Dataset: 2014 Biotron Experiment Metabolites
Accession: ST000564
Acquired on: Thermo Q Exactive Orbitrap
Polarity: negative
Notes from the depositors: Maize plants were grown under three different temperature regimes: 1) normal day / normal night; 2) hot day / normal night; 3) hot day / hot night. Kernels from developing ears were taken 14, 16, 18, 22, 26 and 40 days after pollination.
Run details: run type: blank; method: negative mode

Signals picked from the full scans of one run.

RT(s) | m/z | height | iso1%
1021 | 176.0575 | 6.9e5 | -
1021 | 223.0735 | 6.4e5 | -
1021 | 174.0781 | 6.4e5 | -
1021 | 172.0388 | 6.1e5 | -
1021 | 187.0621 | 6.0e5 | -
1021 | 177.0416 | 5.9e5 | -
1021 | 148.0627 | 5.8e5 | -
1021 | 162.0307 | 5.7e5 | -
1021 | 97.0403 | 5.6e5 | -
1021 | 213.0528 | 5.3e5 | -
1021 | 162.0544 | 5.3e5 | -
1021 | 151.0259 | 5.2e5 | -
1021 | 148.0149 | 5.0e5 | -
1021 | 137.0466 | 5.0e5 | -
1021 | 98.0356 | 4.9e5 | -
1021 | 135.0674 | 4.8e5 | -
1021 | 202.0730 | 4.8e5 | -
1021 | 187.0495 | 4.7e5 | -
1021 | 212.0573 | 4.6e5 | -
1021 | 221.0579 | 4.5e5 | -
1021 | 126.0308 | 4.5e5 | -
1021 | 210.0530 | 4.3e5 | -
1021 | 181.0390 | 4.3e5 | -
1021 | 227.0681 | 4.2e5 | -
1021 | 187.0735 | 4.1e5 | -
1021 | 175.0257 | 4.1e5 | -
1021 | 210.0656 | 4.0e5 | -
1021 | 173.0702 | 4.0e5 | -
1021 | 175.0494 | 3.9e5 | -
1021 | 152.0463 | 3.7e5 | -
1021 | 201.0529 | 3.5e5 | -
1021 | 222.0530 | 3.5e5 | -
1021 | 189.0414 | 3.4e5 | -
1021 | 213.0892 | 3.3e5 | -
1021 | 208.0499 | 3.3e5 | -
1021 | 214.0729 | 3.3e5 | -
1021 | 236.0684 | 3.2e5 | -
1021 | 235.0732 | 3.2e5 | -
1021 | 210.0416 | 3.2e5 | -
1021 | 190.0730 | 3.1e5 | -
